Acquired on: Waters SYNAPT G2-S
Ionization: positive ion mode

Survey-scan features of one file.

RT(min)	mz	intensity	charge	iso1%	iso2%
9.26	672.526	5.2e3	1	36	-
9.26	716.551	4.2e3	1	39	-
9.26	512.415	3.4e3	1	34	10
9.26	700.520	3.2e3	1	37	-
9.26	656.494	3.2e3	1	35	-
9.26	556.442	2.8e3	1	30	-
9.26	846.656	1.7e3	1	22	-
9.26	424.363	1.5e3	1	31	-
9.26	407.336	1.4e3	1	28	-
9.26	847.652	1.4e3	-	-	-
9.26	547.231	1.3e3	-	-	-
9.26	591.257	9.9e2	-	-	-
9.26	531.257	7.2e2	-	-	-
9.26	575.285	7.0e2	-	-	-
9.26	487.232	5.9e2	-	-	-
9.26	533.346	5.2e2	-	-	-
9.26	789.584	4.9e2	-	-	-
9.26	721.449	4.9e2	-	-	-
9.26	661.447	4.7e2	-	-	-
9.26	401.266	4.6e2	-	-	-
9.26	517.371	4.5e2	-	-	-
9.26	335.167	4.5e2	-	-	-
9.26	519.178	4.4e2	-	-	-
9.27	628.499	7.2e3	1	40	-
9.27	814.587	5.1e3	1	47	19
9.27	858.613	3.4e3	1	39	10
9.27	468.389	3.0e3	1	32	-
9.27	612.467	2.1e3	1	37	-
9.27	902.641	1.9e3	1	41	-
9.27	573.397	1.3e3	-	-	-
9.27	568.441	1.3e3	1	32	-
9.27	283.263	1.2e3	1	28	-
9.27	529.371	1.0e3	-	-	-
9.27	551.415	9.8e2	-	-	-
9.27	451.362	9.7e2	1	29	-
9.27	633.396	7.1e2	-	-	-
9.27	507.388	6.7e2	-	-	-
9.27	776.536	6.3e2	1	59	-
9.27	545.345	6.1e2	-	-	-
9.27	677.422	6.0e2	-	-	-
9.27	946.671	5.5e2	-	-	-
9.27	495.389	5.2e2	-	-	-
9.27	473.344	5.0e2	-	-	-
9.27	199.181	4.7e2	-	-	-
9.27	607.230	4.5e2	-	-	-
9.27	866.682	4.2e2	-	-	-
9.29	770.562	7.8e3	1	48	12
9.29	747.466	1.6e3	1	37	23
9.29	250.177	1.2e3	-	-	-
9.29	522.382	7.5e2	-	-	-
9.29	483.177	7.0e2	-	-	-
9.29	371.104	6.4e2	-	-	-
9.29	617.423	6.1e2	-	-	-
9.29	429.318	6.1e2	-	-	-
9.29	237.149	5.8e2	-	-	-
9.29	589.371	5.7e2	-	-	-
9.29	561.363	5.4e2	-	-	-
9.29	266.172	5.3e2	-	-	-
9.29	362.304	4.7e2	-	-	-
9.29	595.438	4.7e2	-	-	-
9.29	687.474	4.7e2	-	-	-
9.29	827.636	4.2e2	-	-	-
9.31	496.421	8.0e3	1	26	-
9.31	540.446	7.8e3	1	31	-
9.31	479.393	2.5e3	-	-	-
9.31	703.443	1.8e3	1	41	21
9.31	511.358	1.4e3	-	-	-
9.31	791.489	1.1e3	1	35	-
9.31	794.635	1.1e3	1	54	-
9.31	709.507	6.6e2	-	-	-
9.31	622.466	6.5e2	-	-	-
9.31	489.319	6.4e2	-	-	-
9.31	835.518	5.5e2	-	-	-
9.31	733.538	5.2e2	-	-	-
9.31	677.474	4.5e2	-	-	-
9.33	638.483	7.8e3	1	43	9
9.33	435.368	6.8e3	-	-	-
9.33	452.394	5.3e3	-	-	-
9.33	347.316	4.0e3	-	-	-
9.33	594.457	3.9e3	1	43	-
9.33	555.386	3.9e3	1	35	-
9.33	309.279	3.3e3	1	21	-
9.33	615.386	3.2e3	1	38	13
9.33	571.360	2.5e3	1	38	-
9.33	325.271	2.4e3	-	-	-
9.33	369.298	2.2e3	-	-	-
9.33	621.454	2.1e3	1	63	-
9.33	151.097	1.9e3	-	-	-
9.33	533.404	1.7e3	1	34	-
9.33	385.271	1.6e3	-	-	-
9.33	665.482	1.6e3	1	27	-
9.33	133.086	1.2e3	-	-	-
9.33	550.431	1.2e3	-	-	-
9.33	339.157	9.4e2	-	-	-
9.33	506.316	8.3e2	-	-	-
9.33	445.223	7.9e2	-	-	-
9.33	355.132	7.7e2	-	-	-
9.33	731.488	5.7e2	-	-	-
9.33	177.113	5.2e2	-	-	-
9.33	843.678	5.1e2	-	-	-
